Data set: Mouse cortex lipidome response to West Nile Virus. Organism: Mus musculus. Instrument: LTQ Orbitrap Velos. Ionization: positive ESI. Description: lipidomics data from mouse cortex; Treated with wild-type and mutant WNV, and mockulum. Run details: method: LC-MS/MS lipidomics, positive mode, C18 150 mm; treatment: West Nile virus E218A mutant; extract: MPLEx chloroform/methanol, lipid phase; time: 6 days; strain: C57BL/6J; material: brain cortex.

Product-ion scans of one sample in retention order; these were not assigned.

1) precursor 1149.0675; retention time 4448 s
1131.176=100|465.531=32
1024.682=28|834.871=25
917.889=19|255.278=18
1069.252=14|486.324=14
952.572=14|707.742=14
1049.557=14|896.791=13
916.662=11|1101.139=11
1131.953=11|1030.999=11
1114.968=11|1103.246=10
1067.574=10|1107.467=10
1087.247=9|1088.916=9
1128.347=6|864.717=6
633.206=4

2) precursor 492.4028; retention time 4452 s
447.336=100|474.319=34
475.255=20|432.496=11
484.129=8|448.036=6
434.318=4|227.187=3
433.401=2|204.156=2
359.194=2|133.130=2
439.666=2|451.436=2
456.459=2|378.465=2
457.487=2|459.365=2
407.433=1|387.170=1
435.480=1|225.189=1
289.092=1|419.204=1
291.249=1|157.073=1
380.265=1|308.215=1
460.406=1|420.471=1

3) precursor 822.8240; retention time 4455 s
479.586=100|381.468=69
508.612=68|438.397=58
480.511=55|423.469=53
424.440=50|395.470=48
466.526=45|437.452=43
410.428=41|465.471=35
353.371=33|354.385=33
507.571=32|494.699=26
794.844=23|797.136=19
715.915=18|763.651=15
806.571=14|494.091=14
681.172=13|522.540=11
683.898=11|535.684=11
765.503=11|682.611=10
805.395=9|557.227=8
629.705=8|787.466=8
700.979=8|597.312=8
793.698=8|661.590=8

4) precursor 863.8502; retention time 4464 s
863.840=100|845.728=12
657.417=11|580.602=11
479.454=10|751.936=9
827.803=9|823.039=8
803.678=8|844.825=7
741.871=7|333.353=7
478.565=7|747.135=7
611.588=6|659.643=6
295.179=6|656.627=6
827.051=6|783.553=6
584.554=6|267.239=5
811.302=5|678.483=5
825.734=5|612.668=5
777.570=4|491.401=4
776.627=4|651.539=4
825.042=4|706.668=3
805.460=3|558.589=3
753.793=3|371.267=3

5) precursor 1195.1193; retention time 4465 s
1177.151=100|1135.281=45
918.624=43|1053.165=42
1035.812=39|1178.259=37
347.372=35|1158.165=32
1091.250=31|837.600=31
841.137=26|1150.175=25
1146.257=23|751.547=23
1137.111=22|639.573=22
522.410=21|1152.229=20
461.546=20|623.871=20
1165.165=19|1143.108=19
506.130=18|824.050=17
899.881=16|333.279=15
1131.962=11|755.733=10
531.577=9|497.860=7
749.735=7|652.261=6

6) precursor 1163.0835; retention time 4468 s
1145.341=100|1144.437=93
1107.098=79|749.748=32
1121.433=31|1128.296=26
805.828=25|1130.992=22
1064.202=19|437.831=18
325.306=18|721.592=17
680.631=16|348.396=15
1104.046=15|1105.273=14
905.802=13|451.690=13
833.794=12|479.698=12
861.846=12|777.673=12
658.699=11|1147.485=7
976.212=4

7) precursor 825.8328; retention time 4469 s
808.114=100|552.666=80
807.308=54|808.942=47
766.403=37|551.462=35
726.562=33|539.264=25
671.469=24|480.522=21
751.644=20|793.822=20
789.869=19|509.686=19
795.395=19|452.537=19
314.295=17|341.370=17
395.912=17|749.389=17
696.321=17|482.364=16
354.345=16|476.385=14
742.125=14|409.229=13
580.805=13|637.483=13
424.663=13|665.563=13
663.773=12|538.643=12
767.727=11|157.102=11
533.409=11|797.952=10

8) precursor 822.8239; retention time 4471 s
535.716=100|804.801=66
353.334=64|507.677=53
650.625=39|549.697=39
386.237=38|551.718=35
437.483=34|381.317=31
805.785=29|590.506=27
707.473=20|297.184=19
306.206=19|784.880=19
426.344=18|533.512=18
546.619=17|367.735=16
423.513=15|531.172=15
687.816=14|184.065=13
764.354=13|642.632=13
797.869=12|586.341=12
465.501=12|614.351=11
599.531=10|550.685=10
238.197=10|444.301=7
534.608=7|475.418=5

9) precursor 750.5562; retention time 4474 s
390.294=100|609.615=75
732.648=52|365.284=36
364.298=35|361.346=21
386.368=18|366.299=17
733.647=16|387.268=16
707.562=11|715.181=10
723.247=8|690.621=7
715.870=7|705.746=6
184.001=6|385.416=6
652.800=5|656.998=5
306.279=5|537.846=5
626.705=5|640.208=5
692.475=5|722.243=4
210.212=4|396.185=4
352.258=4|563.499=4
716.966=4|185.024=4
195.066=4|665.550=3
655.724=3|484.271=3

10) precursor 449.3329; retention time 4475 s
431.273=100|291.203=43
141.101=33|389.369=23
290.196=22|432.251=20
309.290=18|407.199=12
391.302=10|360.974=9
403.423=9|393.375=9
307.161=8|308.187=8
150.012=7|343.212=7
433.231=7|365.037=6
375.346=6|404.475=6
289.142=5|405.373=5
179.055=5|167.978=4
415.115=4|371.163=4
313.241=4|306.142=4
233.172=4|372.175=4
402.732=4|390.251=4
331.174=3|305.339=3
212.260=3|183.192=3

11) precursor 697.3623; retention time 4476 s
323.338=100|680.277=96
679.003=27|339.988=27
637.545=25|599.614=23
311.358=16|305.324=14
661.666=11|641.503=10
577.588=7|559.118=6
441.239=5|660.478=5
597.876=5|413.329=5
206.839=4|283.352=4
479.492=4|329.341=4
581.672=4|642.683=4
610.772=3|624.769=3
649.634=3|609.387=3
585.366=3|553.435=3
153.145=3|626.534=3
543.462=3|412.274=3
261.153=3|681.275=3
655.328=3|490.367=3

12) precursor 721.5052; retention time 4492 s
704.693=100|703.585=73
606.692=56|580.507=55
184.020=33|661.497=24
590.738=18|702.712=18
578.521=16|425.368=14
663.549=13|445.538=12
713.335=12|686.650=11
669.626=11|645.348=10
478.346=10|685.760=9
705.594=9|668.553=8
415.320=8|437.452=8
529.589=8|624.579=8
561.701=8|643.935=8
646.590=7|507.611=7
591.696=7|537.529=7
533.499=7|411.296=6
523.117=6|667.511=6
675.638=6|408.424=6
